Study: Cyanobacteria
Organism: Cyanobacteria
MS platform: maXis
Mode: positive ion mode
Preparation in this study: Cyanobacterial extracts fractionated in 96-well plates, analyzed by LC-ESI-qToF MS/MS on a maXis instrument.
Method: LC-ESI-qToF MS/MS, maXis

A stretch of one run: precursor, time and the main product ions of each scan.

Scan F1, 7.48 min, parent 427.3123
427.3062,1000
425.2312,103
332.2161,135
324.3341,105
322.1670,105
272.1673,98
266.1785,98
226.9630,185
226.9438,114
224.1261,142
223.1222,235
222.1205,103
158.1024,103
135.1191,112

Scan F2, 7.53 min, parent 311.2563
311.2522,1000
308.9053,82
282.1582,63
277.1655,65
259.0959,77
250.1463,93
249.2185,73
230.8916,88
216.0465,114
201.0337,65
197.0211,62
196.9122,62
159.1005,65
153.0879,84

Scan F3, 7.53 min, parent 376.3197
376.3179,1000
374.2456,89
333.0204,79
328.6724,69
309.0312,73
306.9006,74
278.2036,78
213.0437,73
209.0822,73
200.1091,73
195.1238,91
170.0959,76
154.9925,74
133.0911,84

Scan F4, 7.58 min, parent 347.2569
347.2547,1000
345.2387,278
336.7786,45
335.1843,41
311.6849,49
289.1106,42
262.1414,50
241.1494,44
234.1537,41
227.0511,51
225.9846,42
220.9060,41
173.0140,51
167.0835,59

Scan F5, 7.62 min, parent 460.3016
460.2992,1000
458.3321,91
457.7799,98
390.1633,75
385.2410,89
378.2606,75
360.1940,75
357.1189,76
356.1145,96
355.1882,86
351.2036,127
341.2019,83
334.1721,75
226.9522,89

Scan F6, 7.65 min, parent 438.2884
438.2878,1000
436.3289,164
435.2825,111
421.3355,80
418.2139,75
395.2396,79
382.7566,87
381.2006,85
337.2331,73
329.1953,75
307.2140,120
295.2209,73
240.1351,99
198.0894,89

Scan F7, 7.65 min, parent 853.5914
853.5883,1000
851.4703,110
819.4802,116
598.2856,89
533.1484,88
423.2641,88
309.6854,93
284.1673,107
279.2765,100
202.1043,100
186.0829,102
166.1305,88
158.9597,86
98.0616,89

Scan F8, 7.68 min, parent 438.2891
438.2864,1000
435.2812,79
418.0317,78
407.1802,67
346.2023,78
338.2241,81
329.1876,81
315.1528,75
314.8737,67
229.0774,84
218.0962,70
166.9989,73
119.0854,67
116.0769,118

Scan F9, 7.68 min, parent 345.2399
345.2376,1000
342.2059,86
338.2382,108
337.2210,78
324.3528,78
299.1947,120
273.1836,115
271.1674,96
264.1534,100
226.2335,83
203.1415,81
183.1178,112
155.1039,77
131.0485,88

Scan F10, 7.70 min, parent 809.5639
809.5591,1000
806.9017,57
805.6188,60
641.1852,59
631.3949,56
615.4215,67
461.3142,51
409.2917,50
392.3177,61
337.2346,80
178.0802,49
165.0934,52
163.0691,51
107.0844,50

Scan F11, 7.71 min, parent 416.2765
416.2737,1000
414.3001,50
410.2466,54
400.2021,50
368.2368,51
338.2322,46
337.2334,57
319.2331,61
303.1707,43
287.0573,43
278.1074,46
251.1705,45
236.1719,46
147.0390,44

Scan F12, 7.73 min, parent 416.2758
416.2716,1000
413.7811,69
398.3244,65
394.6822,69
388.0984,71
371.2100,96
367.1829,75
355.1997,65
273.1011,64
241.1126,68
224.1634,65
207.1009,65
174.0971,78
166.0895,75

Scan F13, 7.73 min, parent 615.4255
615.4202,1000
613.3784,68
600.9081,71
576.4305,74
409.1543,102
385.2257,68
355.1997,83
332.2287,130
319.2216,173
308.0974,70
294.1175,73
236.1546,93
223.1216,71
173.0770,70

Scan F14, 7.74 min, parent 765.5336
765.5324,1000
761.5895,41
721.0200,37
694.5975,41
676.4936,36
469.3165,36
454.2657,37
389.2678,36
384.8781,42
354.6598,44
319.2288,36
313.3108,35
313.2801,34
75.0821,36

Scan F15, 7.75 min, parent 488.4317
488.4313,1000
486.4111,72
471.3538,73
425.1726,69
423.1373,78
349.2008,70
329.2893,67
305.1349,69
258.8906,72
212.0481,69
191.1732,67
187.9612,70
146.0870,66
90.9748,66

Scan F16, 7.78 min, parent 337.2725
337.2713,1000
326.2332,92
315.2122,86
275.2628,96
267.1602,89
248.2009,97
242.9144,79
236.9794,87
235.1276,213
226.2121,82
221.1190,99
199.1581,106
177.1672,76
175.0805,99

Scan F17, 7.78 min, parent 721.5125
721.5060,1000
718.4240,74
647.7471,46
641.8439,48
626.7307,42
521.3115,39
422.3102,42
343.2268,41
320.2079,50
245.1281,42
244.8913,42
231.1361,60
226.9581,53
139.1114,39

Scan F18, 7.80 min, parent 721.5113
721.5053,1000
719.8542,13
718.4314,13
620.2349,12
442.2157,13
422.3142,14
402.2207,12
360.3682,12
344.2341,17
336.2490,20
285.1644,12
226.9484,16
223.1362,16
175.1410,12

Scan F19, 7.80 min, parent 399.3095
399.3049,1000
397.2468,100
396.2700,87
378.3222,81
371.2133,91
335.2060,89
311.2949,85
279.2031,85
264.0882,89
232.1721,81
217.1385,87
186.0529,83
171.1080,96
133.0311,93

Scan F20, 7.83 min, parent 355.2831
355.2813,1000
353.2755,175
353.2118,206
335.6621,126
326.2085,98
325.2098,82
309.1638,100
304.9090,80
279.1868,82
241.0693,84
229.0754,107
184.9904,82
177.1330,91
115.0903,133

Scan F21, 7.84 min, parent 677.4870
677.4820,1000
651.4510,41
522.5307,39
457.1080,29
431.7293,30
422.8580,30
404.0571,34
369.3026,30
297.2284,34
239.2371,39
218.0637,31
189.0652,33
119.0897,39
95.0381,37

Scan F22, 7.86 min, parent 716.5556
692.8618,949
667.9063,831
561.4238,881
487.0121,729
374.2917,729
361.3554,712
351.2083,864
319.2502,814
314.2132,746
311.0880,881
295.1674,1000
258.1513,746
251.0628,831
205.1177,780

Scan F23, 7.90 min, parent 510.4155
510.4110,1000
508.2942,40
508.0723,25
507.2561,23
494.3482,29
434.0065,25
424.3454,134
423.3443,379
408.3521,32
407.3491,83
396.3244,23
317.0348,25
315.2194,28
195.1452,28

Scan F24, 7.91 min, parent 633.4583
633.4543,1000
631.8686,13
631.3425,16
597.4824,17
585.3332,16
567.8461,15
523.3638,15
484.5157,14
449.2563,13
437.2314,14
386.1712,13
333.9647,13
158.9621,20
111.0857,14

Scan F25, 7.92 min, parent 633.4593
633.4543,1000
631.4241,10
621.7289,10
607.3806,9
572.6426,10
523.3547,9
470.3305,10
438.2218,9
419.2447,12
404.1853,9
353.2440,9
345.1364,10
226.9498,15
181.1530,9

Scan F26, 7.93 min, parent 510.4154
510.4130,1000
508.3620,28
507.2087,30
432.7971,27
426.7481,29
424.3455,175
423.3434,155
408.3629,45
407.3415,35
316.1711,30
300.7079,27
234.0414,26
211.0639,29
137.0558,31

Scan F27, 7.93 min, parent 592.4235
592.4189,672
590.4301,511
589.4258,1000
577.2673,83
556.7932,88
457.2937,83
456.3058,105
443.3030,87
402.2509,138
389.2286,104
372.3000,98
319.1581,78
267.1573,92
181.0914,88

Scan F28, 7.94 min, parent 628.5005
628.4993,1000
621.3221,206
546.3644,177
484.7968,181
467.3697,177
415.2450,447
348.1343,167
339.1721,167
288.7726,209
277.1421,170
258.8971,184
183.1650,192
177.1136,170
111.0817,177

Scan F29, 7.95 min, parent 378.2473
378.2457,1000
361.2334,107
360.2333,258
336.1964,59
332.2361,63
323.1919,47
291.1889,47
264.1790,57
223.0976,56
189.1745,47
158.9596,66
145.9522,46
137.0277,62
126.0393,47

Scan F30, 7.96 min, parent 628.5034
626.4637,1000
625.3166,651
592.8255,721
580.2832,651
457.2396,604
456.3590,535
416.2527,535
415.2314,744
381.1927,593
313.2761,663
305.1745,535
292.8896,558
200.9599,616
136.0834,546

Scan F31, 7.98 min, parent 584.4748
584.4774,1000
582.3782,589
576.3386,372
562.8245,357
555.8859,419
502.0378,357
372.2314,411
371.2256,961
326.2690,419
263.1230,357
159.1126,372
135.1005,457
133.0859,341
131.0664,388

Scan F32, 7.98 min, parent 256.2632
256.2618,1000
241.1059,37
222.1323,38
207.1778,43
183.9142,39
123.0754,31
95.0923,42

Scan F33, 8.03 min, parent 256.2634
256.2611,1000
252.9429,25
238.1393,25
235.1540,29
231.9420,28
221.0630,34
203.0704,32
196.0833,29
195.9022,28
169.0757,34
167.1377,31
125.0932,27
111.8907,25
102.0883,29

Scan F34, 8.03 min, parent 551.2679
551.2638,1000
549.4624,133
549.3594,193
533.2595,273
523.2716,209
497.8287,124
463.2140,149
461.2309,199
460.2171,133
449.2271,131
391.3715,122
373.2605,112
355.1100,106
140.1134,112

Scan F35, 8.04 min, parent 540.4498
540.4473,711
538.1652,282
528.4804,321
523.4365,321
493.6895,333
445.2032,282
430.9191,301
427.3320,359
334.2487,327
328.2066,474
327.2012,1000
313.7301,295
283.1819,282
185.0338,353

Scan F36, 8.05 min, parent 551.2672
551.2626,1000
549.3027,205
548.4116,109
534.2560,128
523.2709,116
495.3176,104
495.2597,109
479.2462,120
461.2299,242
460.2313,144
450.2378,115
314.1388,98
267.1862,96
92.0504,111

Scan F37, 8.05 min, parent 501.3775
501.3734,1000
469.3287,44
456.1929,40
450.7761,45
446.2910,38
394.8674,37
343.0903,45
336.2636,40
335.1331,45
325.2166,38
310.1441,46
306.1541,44
257.1064,37
221.1042,38

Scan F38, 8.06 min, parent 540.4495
540.4426,790
538.2580,756
537.3936,454
537.2723,335
509.2347,342
489.5009,316
482.2924,349
424.2675,303
417.0095,309
328.1996,658
327.2006,1000
217.1737,322
145.1069,329
111.1276,368

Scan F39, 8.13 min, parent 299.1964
299.1942,1000
283.2084,66
257.2373,60
256.2292,59
255.2365,56
238.2290,84
238.1237,57
237.1996,69
214.9153,66
199.1638,69
171.1446,57
163.1475,59
160.1323,57
138.1343,56

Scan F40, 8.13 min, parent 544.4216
544.4172,1000
541.8881,32
526.7929,34
457.8356,46
375.2256,37
334.2535,101
330.2045,52
329.1976,108
318.2160,34
311.1871,167
293.1777,87
229.1553,32
229.1252,39
223.1452,35

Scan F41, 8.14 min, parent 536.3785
534.3324,1000
464.3570,150
452.2693,43
449.3557,64
425.6751,58
407.2879,44
327.2002,46
324.1323,212
311.2037,43
297.1343,44
296.1393,139
258.1223,43
225.1626,43
223.1571,46

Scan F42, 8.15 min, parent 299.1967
299.1941,1000
276.1579,33
256.2341,27
255.2321,25
249.1676,35
238.2232,87
237.2173,35
220.2120,34
196.1054,27
195.1005,51
160.1333,120
159.0474,25
117.0716,27
110.1019,24

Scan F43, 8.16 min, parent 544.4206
544.4163,1000
521.2478,43
517.2928,38
490.3689,40
334.2575,160
329.1939,64
312.1875,44
311.1875,160
311.1369,40
294.1770,51
293.1772,172
284.1067,37
177.1646,46
173.1318,38

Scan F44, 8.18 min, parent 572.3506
572.3464,1000
362.2869,102
319.0228,102
312.1272,154
299.1807,105
281.0824,94
256.0860,200
255.0949,105
254.0916,301
200.9234,147
173.1320,102
159.0702,92
156.0944,104
95.0517,90

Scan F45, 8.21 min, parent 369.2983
369.2959,1000
367.1580,18
335.2067,18
316.9998,18
311.1856,17
286.1708,17
261.2050,18
207.1554,17
193.9460,16
183.1166,28
175.9906,16
165.0856,17
143.0811,20
105.0692,18

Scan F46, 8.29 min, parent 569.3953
569.3903,1000
567.2556,78
566.3998,29
539.3782,38
538.3654,28
537.3609,78
508.3518,27
507.3489,56
443.2915,24
412.2820,28
291.1263,32
275.1360,28
254.0905,122
204.0973,34

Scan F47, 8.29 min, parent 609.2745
609.2667,1000
592.2641,145
561.2578,69
559.2341,113
550.2531,105
531.2368,87
518.2263,84
505.2224,92
504.2416,63
503.2368,146
477.2281,145
476.2112,114
475.2159,64
321.2358,71

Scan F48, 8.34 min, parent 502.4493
502.4446,1000
499.3907,88
499.3446,65
463.3250,75
394.2469,72
367.1177,67
229.1192,78
229.0318,64
203.0334,82
201.1038,99
200.1875,67
197.1343,76
180.0587,70
131.0801,88

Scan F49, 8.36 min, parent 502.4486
502.4436,1000
500.7718,32
499.9698,32
487.9735,32
457.7923,31
439.2212,31
382.6507,34
374.2139,32
349.2185,33
317.6584,33
299.2109,34
265.1337,35
150.1342,32
97.0823,46

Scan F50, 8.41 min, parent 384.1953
384.1924,1000
382.2683,69
372.2605,64
369.9676,63
360.2469,60
344.2153,60
308.7188,80
299.1958,63
297.2063,89
272.0689,86
251.2074,60
219.1004,62
179.0608,78
100.0721,62

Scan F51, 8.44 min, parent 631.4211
631.4157,1000
629.8386,37
612.4818,38
595.4717,44
502.4126,39
473.9841,42
449.3404,39
362.9268,56
359.1337,39
347.3245,51
335.1622,58
296.0556,41
184.0898,38
170.1097,38

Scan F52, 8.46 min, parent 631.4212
631.4183,1000
629.4918,35
607.3704,26
594.4604,27
468.3682,28
395.7345,27
373.1105,27
352.2124,28
337.2648,27
325.2095,41
263.1416,26
233.1378,27
226.9523,26
203.0534,34

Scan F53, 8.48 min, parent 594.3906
594.3862,1000
592.8648,29
591.8669,19
591.4796,23
529.3041,20
411.3525,32
393.3485,25
363.1814,17
337.6743,17
313.2750,20
313.1535,23
223.0959,18
183.1175,21
181.1019,17

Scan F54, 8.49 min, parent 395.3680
395.3633,1000
300.2039,108
289.2896,87
273.2029,96
255.2175,108
241.1926,91
227.1440,226
149.1290,87
147.1235,91
143.0929,94
133.1001,86
124.0748,120
124.0710,137
109.0987,91

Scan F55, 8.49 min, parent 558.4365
558.4339,1000
556.4190,84
556.3560,63
417.0140,63
356.2243,87
348.2701,81
333.2014,62
333.1288,81
235.1326,62
205.1918,59
195.0672,70
194.0955,60
146.1326,58
91.0507,66

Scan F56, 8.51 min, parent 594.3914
594.3858,1000
480.8296,29
457.1587,30
429.4055,34
401.2371,45
313.1482,45
285.1512,29
259.3197,32
244.1320,34
223.1066,34
221.0868,28
185.0607,30
157.1031,34
113.0939,28

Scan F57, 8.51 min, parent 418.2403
418.2385,1000
397.2839,55
361.6921,75
356.1829,73
349.2734,95
325.1952,61
322.6661,65
313.1520,57
286.0829,55
261.0824,59
173.1345,56
149.0050,59
145.0782,67
117.0674,67

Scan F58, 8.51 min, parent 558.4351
558.4326,1000
541.4053,59
519.8630,55
500.1447,59
492.9155,58
487.7369,65
444.8796,68
353.0681,64
348.2700,215
343.2085,62
281.2156,55
270.1617,55
223.1452,55
152.9546,57

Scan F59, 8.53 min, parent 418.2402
418.2376,1000
392.3049,60
376.2271,65
372.1267,69
350.2725,60
349.2673,120
342.1805,67
327.2371,70
249.1457,59
245.0814,62
240.1953,57
161.1301,57
149.0220,57
137.1302,65

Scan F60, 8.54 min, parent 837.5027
837.4979,1000
733.4384,211
680.4071,234
679.4017,305
640.3715,258
639.3676,228
638.3911,153
571.3424,155
569.3322,290
505.3260,155
497.3090,254
315.1027,166
313.2680,146
185.0428,157
